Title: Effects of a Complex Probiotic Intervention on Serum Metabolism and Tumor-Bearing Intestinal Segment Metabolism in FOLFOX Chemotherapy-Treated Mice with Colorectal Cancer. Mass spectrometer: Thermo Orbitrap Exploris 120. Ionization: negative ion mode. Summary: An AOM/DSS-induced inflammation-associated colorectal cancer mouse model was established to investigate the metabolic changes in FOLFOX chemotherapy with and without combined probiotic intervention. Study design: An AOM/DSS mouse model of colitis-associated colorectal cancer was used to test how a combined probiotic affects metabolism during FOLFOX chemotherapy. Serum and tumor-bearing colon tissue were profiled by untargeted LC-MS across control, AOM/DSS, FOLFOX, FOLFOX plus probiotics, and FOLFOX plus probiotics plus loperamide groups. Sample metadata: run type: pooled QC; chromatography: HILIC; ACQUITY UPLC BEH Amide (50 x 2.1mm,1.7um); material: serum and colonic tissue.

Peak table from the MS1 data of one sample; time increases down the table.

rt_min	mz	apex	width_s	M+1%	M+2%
0.85	236.004	3.3e5	19	-	-
0.85	432.222	1.9e5	7	-	-
0.85	293.050	1.9e5	11	-	-
0.85	187.046	1.8e5	3	-	-
0.85	349.089	1.8e5	3	-	-
0.85	465.357	1.5e5	7	-	-
0.85	386.080	1.2e5	4	-	-
0.85	887.558	1.2e5	21	-	-
0.85	858.520	1.1e5	11	-	-
0.85	313.201	1.1e5	4	-	-
0.85	128.035	9.4e4	3	-	-
0.86	169.011	1.5e6	18	7	-
0.86	353.232	1.2e6	6	22	-
0.86	87.005	9.2e5	13	-	-
0.86	254.014	6.3e5	21	-	-
0.86	173.118	5.1e5	7	-	-
0.86	112.015	5.0e5	4	-	-
0.86	331.190	4.5e5	3	-	-
0.86	184.985	4.0e5	17	-	-
0.86	195.087	3.8e5	5	-	-
0.86	920.596	2.7e5	10	61	-
0.86	187.959	2.2e5	8	-	-
0.86	155.020	2.0e5	3	-	-
0.86	595.492	1.9e5	3	-	-
0.86	143.071	1.8e5	4	-	-
0.86	87.029	1.7e5	13	-	-
0.86	250.056	1.7e5	11	-	-
0.86	138.019	1.6e5	25	-	-
0.86	162.939	1.5e5	9	-	-
0.86	355.248	1.5e5	3	-	-
0.86	233.154	1.1e5	27	-	-
0.86	430.206	1.1e5	6	-	-
0.86	95.025	1.0e5	9	-	-
0.86	336.225	9.9e4	4	-	-
0.86	234.962	8.5e4	3	-	-
0.87	212.980	1.2e6	9	8	8
0.87	174.055	7.8e5	3	-	-
0.87	228.160	5.6e5	3	-	-
0.87	325.237	5.0e5	3	-	-
0.87	272.992	3.8e5	9	-	-
0.87	329.232	3.6e5	18	-	-
0.87	869.563	2.9e5	10	-	-
0.87	170.996	2.8e5	7	-	-
0.87	300.986	2.7e5	7	-	-
0.87	307.004	2.6e5	6	-	-
0.87	319.121	2.0e5	4	-	-
0.87	299.185	2.0e5	6	-	-
0.87	165.019	1.8e5	12	-	-
0.87	432.975	1.4e5	4	-	-
0.87	319.957	1.2e5	3	-	-
0.87	295.066	1.1e5	4	-	-
0.87	344.959	1.0e5	5	-	-
0.87	285.009	9.6e4	3	-	-
0.88	200.128	6.7e5	19	-	-
0.88	327.253	3.9e5	3	-	-
0.88	399.183	2.6e5	3	-	-
0.88	258.178	1.9e5	3	-	-
0.88	132.867	1.5e5	5	-	-
0.88	208.027	1.4e5	7	-	-
0.88	144.967	1.4e5	7	-	-
0.88	257.014	1.2e5	7	-	-
0.89	244.997	6.2e5	15	-	-
0.89	361.113	3.0e5	5	-	-
0.89	389.107	2.9e5	5	-	-
0.89	345.093	1.7e5	4	-	-
0.89	377.195	1.6e5	15	-	-
0.89	322.977	1.3e5	7	-	-
0.89	365.088	1.3e5	8	-	-
0.90	259.190	3.9e5	3	-	-
0.90	86.024	3.3e5	21	-	-
0.90	301.092	2.9e5	6	-	-
0.90	417.025	2.5e5	6	-	-
0.90	433.001	2.1e5	7	-	-
0.90	287.185	1.7e5	3	-	-
0.90	434.990	1.3e5	7	-	-
0.90	114.936	1.2e5	3	-	-
0.90	296.984	1.2e5	9	-	-
0.90	320.072	9.8e4	3	-	-
0.90	619.281	9.5e4	15	-	-
0.90	126.019	9.0e4	17	-	-
0.91	617.271	6.4e5	18	-	-
0.91	569.331	5.5e5	5	28	-
0.91	257.077	2.1e5	6	-	-
0.91	194.045	1.9e5	19	-	-
0.91	294.929	1.7e5	11	-	-
0.91	117.928	1.6e5	27	-	-
0.91	1030.621	1.5e5	7	-	-
0.91	555.315	1.5e5	6	-	-
0.91	517.256	1.5e5	3	-	-
0.91	411.039	1.4e5	7	-	-
0.91	344.984	1.2e5	9	-	-
0.91	407.980	1.1e5	9	-	-
0.91	718.536	9.5e4	13	-	-
0.92	391.284	1.5e6	5	29	-
0.92	323.002	7.8e5	7	-	-
0.92	502.028	7.7e5	7	17	-
0.92	210.043	6.0e5	11	-	-
0.92	543.022	5.8e5	6	21	-
0.92	527.048	5.0e5	6	-	-
0.92	479.299	3.8e5	4	38	-
0.92	285.963	3.8e5	7	-	-
0.92	902.544	2.2e5	23	-	-
0.92	1174.611	1.9e5	5	-	-
0.92	324.064	1.9e5	9	-	-
0.92	558.996	1.8e5	6	-	-
0.92	287.961	1.6e5	6	-	-
0.92	296.926	1.5e5	9	-	-
0.92	172.040	1.5e5	11	-	-
0.92	244.975	1.3e5	6	-	-
0.92	1007.688	9.2e4	6	-	-
0.92	167.020	8.6e4	3	-	-
0.93	954.590	2.0e6	7	62	-
0.93	154.025	1.9e6	7	5	-
0.93	637.071	1.8e6	5	25	-
0.93	982.621	1.6e6	6	61	-
0.93	956.604	1.5e6	6	44	20
0.93	669.019	8.0e5	5	21	21
0.93	533.976	6.4e5	5	19	17
0.93	281.088	4.8e5	8	-	-
0.93	335.078	4.1e5	7	-	-
0.93	121.999	3.9e5	7	-	-
0.93	1006.620	3.7e5	6	65	35
0.93	139.001	3.7e5	7	-	-
0.93	229.143	3.6e5	15	-	-
0.93	980.603	3.1e5	7	54	-
0.93	873.065	3.1e5	4	-	-
0.93	930.592	2.7e5	5	-	-
0.93	889.039	2.6e5	3	-	-
0.93	602.980	2.5e5	7	-	-
0.93	127.014	2.3e5	7	-	-
0.93	899.595	2.2e5	6	76	-
0.93	857.092	1.9e5	3	-	-
0.93	296.956	1.8e5	3	-	-
0.93	349.057	1.6e5	5	-	-
0.93	130.058	1.5e5	18	-	-
0.93	490.982	1.1e5	7	-	-
0.93	257.238	1.0e5	14	-	-
0.94	518.002	1.2e6	6	16	-
0.94	279.034	7.6e5	13	-	-
0.94	508.274	6.3e5	24	-	-
0.94	978.590	4.1e5	7	55	-
0.94	1002.590	3.3e5	6	57	-
0.94	738.022	3.0e5	4	-	-
0.94	1009.703	2.2e5	7	59	-
0.94	618.274	2.2e5	17	-	-
0.94	618.953	2.1e5	6	-	-
0.94	753.996	1.9e5	5	-	-
0.94	383.015	1.6e5	7	-	-
0.94	411.009	1.4e5	5	-	-
0.94	392.006	1.4e5	7	-	-
0.94	355.019	1.3e5	7	-	-
0.94	722.048	1.2e5	4	-	-
0.94	417.320	9.8e4	15	-	-
0.94	295.007	9.8e4	6	-	-
0.94	116.043	9.4e4	15	-	-
0.94	1031.623	8.3e4	6	-	-
0.96	424.086	4.4e5	7	-	-
0.96	186.987	2.8e5	9	-	-
0.96	366.985	1.8e5	9	-	-
0.96	192.051	1.5e5	4	-	-
0.96	114.936	1.5e5	3	-	-
0.96	456.990	1.4e5	5	-	-
0.96	377.052	1.1e5	5	-	-
0.96	390.954	1.1e5	6	-	-
0.96	124.040	1.1e5	11	-	-
0.96	201.132	1.0e5	6	-	-
0.97	297.982	6.8e5	8	-	-
0.97	118.059	6.1e5	14	-	-
0.97	149.027	3.0e5	15	-	-
0.97	345.118	2.3e5	5	-	-
0.97	440.059	2.1e5	8	-	-
0.97	337.076	1.9e5	7	-	-
0.97	128.046	1.4e5	9	-	-
0.97	171.052	1.2e5	18	-	-
0.97	389.031	1.0e5	6	-	-
0.97	383.116	9.6e4	9	-	-
0.97	82.954	9.0e4	11	-	-
0.97	794.586	8.1e4	7	-	-
0.97	231.077	7.8e4	5	-	-
0.97	174.992	7.2e4	9	-	-
0.98	137.986	6.2e5	24	-	-
0.98	254.989	2.2e5	9	-	-
0.98	290.087	2.1e5	5	-	-
0.98	382.959	2.0e5	10	-	-
0.98	206.048	1.5e5	11	-	-
0.98	188.035	1.2e5	14	-	-
0.98	330.037	1.1e5	9	-	-
0.98	128.035	1.0e5	17	-	-
0.98	149.944	9.7e4	7	-	-
0.98	483.911	9.3e4	9	-	-
0.98	182.988	8.1e4	14	-	-
0.98	86.033	7.6e4	13	-	-
0.99	341.109	1.3e5	7	-	-
0.99	778.571	9.6e4	10	-	-
1.00	577.373	2.4e5	21	43	-
1.00	265.066	2.1e5	5	-	-
1.00	314.063	2.0e5	14	-	-
1.00	583.223	1.4e5	4	-	-
1.00	114.936	1.2e5	5	-	-
1.00	237.123	1.1e5	14	-	-
1.00	262.092	1.1e5	5	-	-
1.00	473.201	9.1e4	3	-	-
1.00	899.534	8.2e4	13	-	-
1.00	763.507	7.5e4	5	-	-
1.00	309.279	6.9e4	8	-	-
1.01	202.071	9.8e5	5	-	-
1.01	205.159	3.3e5	23	-	-
1.01	227.053	2.0e5	11	-	-
1.01	238.048	1.7e5	3	-	-
1.01	186.055	1.4e5	11	-	-
1.01	601.409	9.5e4	6	-	-
1.01	112.040	7.3e4	3	-	-
1.02	267.107	7.3e5	9	-	-
1.02	382.113	4.5e5	13	-	-
1.02	125.024	4.0e5	11	-	-
1.02	445.206	2.5e5	7	-	-
1.02	448.181	1.4e5	5	-	-
1.02	297.242	1.1e5	9	-	-
1.02	514.322	9.2e4	10	-	-
1.02	308.116	9.0e4	9	-	-
1.02	289.043	8.7e4	5	-	-
1.02	143.034	7.7e4	10	-	-
1.02	173.071	7.0e4	5	-	-
1.03	295.102	7.4e5	11	15	-
1.03	363.217	5.5e5	15	28	-
1.03	226.047	1.4e5	9	-	-
1.03	683.098	1.4e5	26	-	-
1.03	641.088	1.3e5	25	-	-
1.03	380.173	1.2e5	17	-	-
1.03	158.988	1.2e5	6	-	-
1.03	380.087	1.1e5	4	-	-
1.03	368.214	9.2e4	10	-	-
1.03	135.045	7.9e4	9	-	-
1.03	184.051	7.5e4	4	-	-
1.03	241.038	7.4e4	3	-	-
1.03	242.175	5.6e4	5	-	-
1.04	846.620	4.7e5	16	-	-
1.04	147.066	1.9e5	13	-	-
1.04	191.082	1.2e5	4	-	-
1.04	926.611	1.1e5	7	-	-
1.04	270.064	1.0e5	3	-	-
1.04	461.310	9.0e4	7	-	-
1.04	179.038	7.8e4	7	-	-
1.04	514.282	7.5e4	3	-	-
1.04	259.042	6.8e4	5	-	-
1.06	137.035	3.7e5	5	-	-
1.06	235.973	3.5e5	18	-	-
1.06	242.069	3.5e5	6	-	-
1.06	286.068	2.5e5	9	-	-
1.06	593.271	1.3e5	17	-	-
1.06	234.975	9.3e4	7	-	-
1.06	271.081	8.7e4	4	-	-
1.06	873.698	8.4e4	8	-	-
1.06	377.208	8.2e4	5	-	-
1.06	144.030	8.1e4	7	-	-
1.06	942.581	7.8e4	4	-	-
1.06	242.021	7.8e4	7	-	-
1.06	914.550	7.3e4	6	-	-
1.06	314.240	7.1e4	5	-	-
1.06	228.160	7.0e4	5	-	-
1.06	765.507	6.4e4	8	-	-
1.07	217.002	1.4e6	15	9	-
1.07	162.939	1.7e5	10	-	-
1.07	143.991	1.4e5	8	-	-
1.07	193.050	1.1e5	7	-	-
1.07	898.582	1.1e5	5	-	-
1.07	198.113	1.1e5	12	-	-
1.07	114.019	9.4e4	10	-	-
1.07	245.043	8.1e4	5	-	-
1.07	341.269	7.9e4	6	-	-
1.07	199.021	6.7e4	3	-	-
1.07	127.051	6.7e4	11	-	-
1.08	156.990	1.2e6	13	-	-
1.08	168.033	5.4e5	6	-	-
1.08	159.029	4.6e5	13	-	-
1.08	199.058	2.4e5	9	-	-
1.08	429.284	1.9e5	5	-	-
1.08	478.292	1.7e5	11	-	-
1.08	310.113	1.5e5	9	-	-
1.08	253.071	1.5e5	5	-	-
1.08	223.019	1.2e5	9	-	-
1.08	191.001	1.1e5	5	-	-
1.08	232.924	9.3e4	5	-	-
1.08	181.011	9.1e4	6	-	-
1.08	162.055	8.5e4	7	-	-
1.08	361.235	8.0e4	8	-	-
1.08	331.102	7.8e4	4	-	-
1.08	250.967	7.2e4	3	-	-
1.08	789.611	6.7e4	5	-	-
1.08	148.040	6.5e4	6	-	-
1.09	146.965	1.2e6	12	-	-
1.09	327.092	3.6e5	6	-	-
1.09	405.284	3.6e5	5	-	-
1.09	201.025	3.5e5	18	-	-
1.09	313.237	3.0e5	9	-	-
1.09	354.118	2.0e5	10	-	-
1.09	433.316	1.7e5	5	-	-
1.09	239.076	1.6e5	7	-	-
1.09	145.050	1.3e5	9	-	-
1.09	893.609	1.2e5	13	-	-
1.09	363.250	1.1e5	9	-	-
1.09	251.058	1.1e5	4	-	-
1.09	153.016	9.5e4	4	-	-
1.09	205.035	8.8e4	11	-	-
1.09	172.990	8.2e4	4	-	-
1.09	112.999	7.7e4	7	-	-
1.09	117.061	7.4e4	5	-	-
1.09	231.978	7.2e4	8	-	-
1.10	99.008	8.4e5	5	-	-
1.10	377.268	7.8e5	7	28	-
1.10	863.626	2.5e5	6	44	-
1.10	555.316	2.5e5	6	34	-
1.10	212.040	2.5e5	7	-	-
1.10	431.300	2.4e5	5	-	-
1.10	511.253	2.2e5	5	-	-
1.10	541.336	2.0e5	4	-	-
1.10	539.248	2.0e5	5	-	-
1.10	476.277	1.9e5	9	-	-
1.10	459.271	1.0e5	3	-	-
1.10	72.017	1.0e5	5	-	-
1.10	167.034	9.4e4	6	-	-
1.10	205.028	8.3e4	10	-	-
1.10	287.185	6.8e4	5	-	-
1.11	299.097	9.4e5	5	11	-
1.11	865.641	4.3e5	7	53	-
1.11	527.321	3.6e5	5	27	-
1.11	867.656	2.5e5	7	52	-
1.11	163.061	2.2e5	7	-	-
1.11	135.066	2.0e5	4	-	-
1.11	177.022	2.0e5	12	-	-
1.11	223.081	1.5e5	6	-	-
1.11	835.592	9.1e4	4	-	-
1.11	114.935	7.8e4	3	-	-
1.11	891.658	7.6e4	4	-	-
1.11	134.047	7.6e4	5	-	-
1.11	517.256	6.4e4	9	-	-
1.12	325.064	7.5e5	3	-	-
1.12	331.077	6.1e5	3	-	-
1.12	116.972	3.7e5	5	-	-
1.12	361.124	3.0e5	3	-	-
1.12	341.038	2.2e5	3	-	-
1.12	448.134	1.5e5	3	-	-
1.12	118.969	1.3e5	3	-	-
1.12	262.024	1.3e5	4	-	-
1.12	132.946	1.3e5	3	-	-
1.13	303.082	1.0e6	3	10	-
1.13	236.092	8.0e5	5	14	-
1.13	111.019	7.5e5	3	-	-
1.13	424.196	4.9e5	7	23	-
1.13	301.020	3.8e5	3	-	-
1.13	487.130	3.1e5	3	-	-
1.13	121.944	3.0e5	5	-	-
1.13	843.544	1.4e5	11	-	-
1.13	246.980	1.4e5	50	-	-
1.13	898.540	1.1e5	14	-	-
1.13	337.118	8.2e4	9	-	-
1.13	231.077	8.0e4	5	-	-
1.13	871.629	7.8e4	10	-	-
1.13	130.014	7.4e4	5	-	-
1.13	907.537	7.0e4	3	-	-
1.13	127.897	6.7e4	6	-	-
1.14	119.946	9.3e5	5	-	-
1.14	605.270	5.3e5	4	38	-
1.14	200.056	4.8e5	5	-	-
1.14	183.006	4.1e5	11	-	-
1.14	135.920	3.4e5	4	-	-
1.14	216.017	3.3e5	12	-	-
1.14	290.142	3.0e5	22	-	-
1.14	367.044	2.6e5	3	-	-
1.14	209.948	2.2e5	5	-	-
1.14	110.024	1.8e5	4	-	-
1.14	300.747	1.5e5	3	-	-
1.14	192.958	1.4e5	5	-	-
1.14	577.300	1.4e5	13	-	-
1.14	284.774	1.3e5	3	-	-
1.14	160.024	1.3e5	11	-	-
1.14	182.949	1.3e5	3	-	-
1.14	211.001	1.2e5	25	-	-
1.14	339.253	1.2e5	11	-	-
1.14	432.222	1.1e5	7	-	-
1.14	244.058	1.1e5	3	-	-
1.14	82.954	9.8e4	4	-	-
1.14	137.918	9.5e4	3	-	-
1.14	297.073	8.7e4	13	-	-
1.14	765.564	8.3e4	5	-	-
1.14	114.936	7.8e4	3	-	-
1.14	140.035	7.8e4	3	-	-
1.14	440.177	7.3e4	3	-	-
1.14	514.282	6.6e4	5	-	-
1.16	226.996	1.9e6	13	6	31
1.16	820.560	1.8e6	7	57	43
1.16	369.227	1.3e6	9	23	-
1.16	226.011	1.0e6	10	-	-
1.16	199.037	8.9e5	5	-	-
1.16	405.203	5.1e5	12	27	34
1.16	123.902	4.6e5	9	-	-
1.16	369.059	4.0e5	4	-	-
1.16	397.177	3.9e5	9	22	28
1.16	201.034	3.0e5	6	-	-
1.16	227.043	2.9e5	13	-	-
